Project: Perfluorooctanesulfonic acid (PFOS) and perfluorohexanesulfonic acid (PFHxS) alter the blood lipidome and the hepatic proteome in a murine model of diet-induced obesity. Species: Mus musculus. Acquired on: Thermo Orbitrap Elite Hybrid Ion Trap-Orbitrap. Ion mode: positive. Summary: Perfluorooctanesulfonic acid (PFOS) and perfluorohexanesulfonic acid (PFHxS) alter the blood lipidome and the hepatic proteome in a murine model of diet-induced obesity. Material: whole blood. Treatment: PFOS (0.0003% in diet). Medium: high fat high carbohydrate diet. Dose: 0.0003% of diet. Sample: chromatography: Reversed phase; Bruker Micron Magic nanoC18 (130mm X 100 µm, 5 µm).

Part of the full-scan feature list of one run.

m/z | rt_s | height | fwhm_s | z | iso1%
481.284 | 1598 | 3.6e3 | 14 | 3 | 58
486.959 | 1598 | 2.4e3 | 10 | 3 | 79
417.040 | 1598 | 6.6e2 | 112 | - | -
729.935 | 1599 | 4.2e3 | 13 | 2 | 74
740.926 | 1599 | 1.4e3 | 14 | 2 | 63
419.030 | 1599 | 6.2e2 | 46 | - | -
517.961 | 1599 | 6.1e2 | 14 | 3 | 115
492.634 | 1601 | 9.3e2 | 12 | - | -
488.946 | 1601 | 9.2e2 | 13 | 3 | 62
494.286 | 1601 | 9.1e2 | 15 | - | -
525.288 | 1601 | 7.8e2 | 15 | - | -
568.854 | 1602 | 1.4e3 | 13 | 2 | 85
774.463 | 1602 | 6.4e2 | 7 | - | -
560.340 | 1604 | 1.3e3 | 13 | 2 | 57
632.697 | 1606 | 9.7e2 | 31 | - | -
618.357 | 1606 | 9.6e2 | 26 | - | -
432.068 | 1606 | 7.5e2 | 87 | - | -
638.707 | 1608 | 6.1e2 | 26 | - | -
501.635 | 1609 | 1.8e3 | 15 | 3 | 103
452.881 | 1609 | 1.0e3 | 39 | - | -
743.435 | 1610 | 4.7e3 | 13 | 2 | 59
751.948 | 1610 | 2.3e3 | 15 | 2 | 80
596.132 | 1610 | 1.9e3 | 429 | - | -
503.286 | 1610 | 1.8e3 | 12 | 3 | 55
754.426 | 1610 | 1.1e3 | 12 | - | -
509.297 | 1610 | 1.0e3 | 9 | - | -
762.939 | 1610 | 8.7e2 | 15 | - | -
365.136 | 1610 | 7.5e2 | 29 | - | -
517.160 | 1610 | 7.1e2 | 57 | - | -
552.214 | 1610 | 6.1e2 | 71 | - | -
495.959 | 1612 | 2.8e3 | 16 | 3 | 124
752.951 | 1612 | 9.9e2 | 19 | - | -
507.310 | 1612 | 8.6e2 | 11 | 3 | 94
760.462 | 1612 | 7.7e2 | 11 | 2 | 118
540.167 | 1612 | 6.7e2 | 16 | - | -
787.461 | 1614 | 6.8e2 | 9 | - | -
754.927 | 1616 | 6.9e2 | 13 | - | -
582.353 | 1617 | 1.3e3 | 10 | 2 | 73
523.637 | 1617 | 9.0e2 | 29 | - | -
536.661 | 1617 | 7.0e2 | 7 | - | -
590.867 | 1618 | 2.3e3 | 10 | 2 | 44
633.032 | 1618 | 1.1e3 | 36 | - | -
968.796 | 1621 | 7.6e2 | 35 | - | -
510.634 | 1622 | 3.9e3 | 13 | 3 | 60
765.448 | 1622 | 2.7e3 | 12 | 2 | 64
516.310 | 1622 | 1.9e3 | 16 | 3 | 90
773.961 | 1622 | 1.3e3 | 13 | 2 | 54
647.373 | 1622 | 9.0e2 | 39 | 3 | 93
374.102 | 1622 | 8.0e2 | 40 | - | -
417.040 | 1622 | 7.8e2 | 38 | - | -
521.985 | 1622 | 6.9e2 | 13 | - | -
434.275 | 1624 | 1.8e3 | 20 | - | -
517.962 | 1624 | 1.1e3 | 16 | 3 | 73
721.422 | 1624 | 8.4e2 | 28 | - | -
531.655 | 1624 | 6.6e2 | 23 | - | -
423.199 | 1624 | 6.0e2 | 45 | - | -
540.320 | 1629 | 1.4e3 | 11 | - | -
626.234 | 1629 | 6.6e2 | 30 | - | -
449.272 | 1630 | 1.3e3 | 32 | 1 | 37
562.877 | 1630 | 1.2e3 | 12 | - | -
787.461 | 1630 | 9.6e2 | 14 | - | -
450.113 | 1630 | 8.8e2 | 78 | - | -
653.048 | 1630 | 8.6e2 | 35 | - | -
456.864 | 1630 | 7.0e2 | 45 | - | -
525.310 | 1632 | 2.1e3 | 14 | 3 | 72
530.986 | 1632 | 1.4e3 | 16 | 3 | 111
662.383 | 1632 | 1.0e3 | 30 | - | -
532.971 | 1632 | 8.6e2 | 13 | - | -
667.724 | 1632 | 6.2e2 | 24 | - | -
612.880 | 1635 | 1.3e3 | 10 | 2 | 74
604.367 | 1635 | 1.2e3 | 10 | - | -
609.207 | 1635 | 6.6e2 | 23 | - | -
795.974 | 1635 | 6.1e2 | 10 | - | -
554.995 | 1636 | 9.2e2 | 11 | 3 | 51
815.214 | 1638 | 3.6e3 | 7 | - | -
850.251 | 1638 | 2.5e3 | 32 | - | -
817.212 | 1638 | 1.8e3 | 13 | - | -
974.813 | 1638 | 8.6e2 | 73 | - | -
376.899 | 1638 | 6.9e2 | 13 | - | -
662.048 | 1640 | 1.0e3 | 14 | - | -
534.191 | 1640 | 6.4e2 | 24 | - | -
432.090 | 1641 | 1.5e3 | 15 | - | -
676.724 | 1641 | 1.1e3 | 35 | 3 | 88
692.068 | 1643 | 8.1e2 | 19 | - | -
541.159 | 1643 | 6.8e2 | 24 | - | -
539.985 | 1644 | 2.0e3 | 12 | 3 | 91
545.660 | 1644 | 1.1e3 | 14 | 3 | 86
431.892 | 1646 | 1.0e3 | 14 | - | -
464.150 | 1646 | 9.2e2 | 14 | - | -
626.380 | 1646 | 7.5e2 | 7 | 2 | 104
433.889 | 1646 | 6.5e2 | 43 | - | -
634.893 | 1647 | 1.2e3 | 10 | 2 | 52
424.897 | 1649 | 1.1e3 | 18 | - | -
653.171 | 1649 | 6.3e2 | 11 | - | -
730.826 | 1649 | 6.1e2 | 16 | - | -
473.199 | 1650 | 2.4e3 | 11 | 1 | 26
399.163 | 1650 | 8.8e2 | 18 | - | -
554.661 | 1652 | 1.6e3 | 18 | - | -
706.075 | 1652 | 8.1e2 | 20 | 3 | 95
691.734 | 1654 | 8.5e2 | 38 | - | -
